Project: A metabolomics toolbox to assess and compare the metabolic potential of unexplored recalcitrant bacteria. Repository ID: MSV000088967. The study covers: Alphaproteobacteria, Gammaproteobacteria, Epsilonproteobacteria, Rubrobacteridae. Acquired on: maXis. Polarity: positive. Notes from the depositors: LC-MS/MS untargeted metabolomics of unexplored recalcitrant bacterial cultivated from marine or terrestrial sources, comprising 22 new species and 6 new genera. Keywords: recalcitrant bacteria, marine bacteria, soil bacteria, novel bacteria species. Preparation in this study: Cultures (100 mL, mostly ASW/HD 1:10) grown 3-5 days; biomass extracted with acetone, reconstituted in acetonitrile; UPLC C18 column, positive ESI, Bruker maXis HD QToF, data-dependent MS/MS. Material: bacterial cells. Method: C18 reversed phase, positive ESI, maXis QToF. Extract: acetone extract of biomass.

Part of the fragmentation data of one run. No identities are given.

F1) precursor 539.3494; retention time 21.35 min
Mass	intensity
90.977	1
311.296	3
312.299	1
508.329	1
539.348	100

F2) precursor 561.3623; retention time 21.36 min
Mass	intensity
311.296	2
312.299	1
530.343	2
558.857	1
561.362	100

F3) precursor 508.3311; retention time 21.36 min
Mass	intensity
311.295	1
467.352	2
508.331	100

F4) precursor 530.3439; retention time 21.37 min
Mass	intensity
311.294	1
312.299	1
337.312	1
530.343	100

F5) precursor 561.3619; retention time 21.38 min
Mass	intensity
311.296	3
312.300	1
530.344	2
561.362	100

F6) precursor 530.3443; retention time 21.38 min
Mass	intensity
311.296	1
337.310	1
530.343	100

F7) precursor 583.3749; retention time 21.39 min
Mass	intensity
119.087	1
311.295	2
552.357	2
552.856	1
580.871	2
581.375	2
583.375	100

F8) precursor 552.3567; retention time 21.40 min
Mass	intensity
311.296	3
517.335	2
517.837	2
549.852	3
550.633	2
552.356	100

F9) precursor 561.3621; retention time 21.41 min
Mass	intensity
311.296	2
312.299	1
530.345	1
561.362	100

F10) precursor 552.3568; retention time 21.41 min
Mass	intensity
311.296	1
337.311	1
549.854	2
550.356	1
552.357	100

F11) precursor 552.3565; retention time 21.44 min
Mass	intensity
549.852	3
550.354	2
550.854	1
552.356	100

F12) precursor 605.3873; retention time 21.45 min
Mass	intensity
90.976	2
311.295	3
574.370	3
574.866	1
605.388	100

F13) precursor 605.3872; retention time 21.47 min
Mass	intensity
311.296	3
574.367	2
574.869	1
605.387	100

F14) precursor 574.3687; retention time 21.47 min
Mass	intensity
571.867	2
574.368	100

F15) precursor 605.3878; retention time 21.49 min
Mass	intensity
311.295	2
574.370	4
574.871	1
605.388	100

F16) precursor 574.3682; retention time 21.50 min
Mass	intensity
573.359	2
574.369	100

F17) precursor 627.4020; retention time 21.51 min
Mass	intensity
596.382	7
627.402	100

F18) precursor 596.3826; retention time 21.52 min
Mass	intensity
595.382	5
596.383	100

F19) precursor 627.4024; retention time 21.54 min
Mass	intensity
311.296	2
596.384	4
625.396	2
627.401	100

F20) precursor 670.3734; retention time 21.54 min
Mass	intensity
87.977	4
183.966	12
572.405	5
670.372	100

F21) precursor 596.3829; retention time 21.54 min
Mass	intensity
565.364	3
593.882	3
594.387	3
596.383	100

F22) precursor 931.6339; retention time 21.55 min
Mass	intensity
148.926	5
931.633	100

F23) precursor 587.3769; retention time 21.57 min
Mass	intensity
121.102	3
585.433	6
587.377	100

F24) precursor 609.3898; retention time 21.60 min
Mass	intensity
607.405	5
609.389	100

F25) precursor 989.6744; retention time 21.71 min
Mass	intensity
989.674	100

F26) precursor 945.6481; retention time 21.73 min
Mass	intensity
945.648	100

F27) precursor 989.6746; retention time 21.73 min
Mass	intensity
705.399	1
989.673	100

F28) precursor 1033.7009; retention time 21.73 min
Mass	intensity
749.426	2
861.592	2
1033.699	100

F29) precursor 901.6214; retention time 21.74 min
Mass	intensity
226.952	1
899.555	1
901.621	100

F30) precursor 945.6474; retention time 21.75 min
Mass	intensity
148.926	1
945.647	100

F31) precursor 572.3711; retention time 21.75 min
Mass	intensity
199.133	1
572.371	100

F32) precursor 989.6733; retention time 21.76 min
Mass	intensity
226.952	2
989.674	100

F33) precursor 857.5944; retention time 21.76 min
Mass	intensity
226.953	2
855.530	1
856.040	2
857.595	100

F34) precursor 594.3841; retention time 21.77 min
Mass	intensity
199.133	1
594.384	100

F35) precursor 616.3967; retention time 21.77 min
Mass	intensity
199.133	1
311.294	1
616.397	100

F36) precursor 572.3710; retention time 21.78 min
Mass	intensity
571.419	1
571.453	4
572.370	100
572.457	2

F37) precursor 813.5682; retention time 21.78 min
Mass	intensity
184.074	6
811.513	3
813.569	100

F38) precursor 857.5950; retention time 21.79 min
Mass	intensity
856.535	3
857.042	3
857.596	100

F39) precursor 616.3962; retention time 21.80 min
Mass	intensity
199.133	1
616.398	100

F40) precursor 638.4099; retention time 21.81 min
Mass	intensity
199.133	2
311.295	2
636.411	4
638.411	100

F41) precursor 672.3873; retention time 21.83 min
Mass	intensity
62.981	2
87.976	2
125.936	1
140.960	2
574.421	3
628.399	4
638.411	6
638.913	4
639.412	2
654.377	4
655.380	3
670.426	5
672.388	100

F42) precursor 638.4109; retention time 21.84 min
Mass	intensity
635.905	2
636.412	6
636.470	2
638.411	100

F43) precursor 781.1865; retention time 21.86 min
Mass	intensity
780.489	6
780.997	5
781.186	100
781.498	5

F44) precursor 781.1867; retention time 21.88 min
Mass	intensity
780.491	6
780.998	6
781.187	100
781.489	4

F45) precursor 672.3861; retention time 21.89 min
Mass	intensity
62.982	3
87.977	2
140.960	2
574.418	2
590.414	2
628.395	5
654.375	4
655.373	2
670.370	3
670.425	4
672.387	100

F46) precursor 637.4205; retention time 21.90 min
Mass	intensity
226.952	5
634.909	4
635.407	17
635.904	3
637.421	100

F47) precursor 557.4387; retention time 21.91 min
Mass	intensity
557.364	19
557.438	100
557.866	14

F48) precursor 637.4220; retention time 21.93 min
Mass	intensity
226.952	3
635.407	6
637.422	100

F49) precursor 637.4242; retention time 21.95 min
Mass	intensity
226.952	3
635.409	5
637.423	100

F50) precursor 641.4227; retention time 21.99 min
Mass	intensity
639.407	1
641.423	100

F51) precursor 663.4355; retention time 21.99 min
Mass	intensity
457.362	2
458.365	1
661.394	2
661.920	1
663.436	100
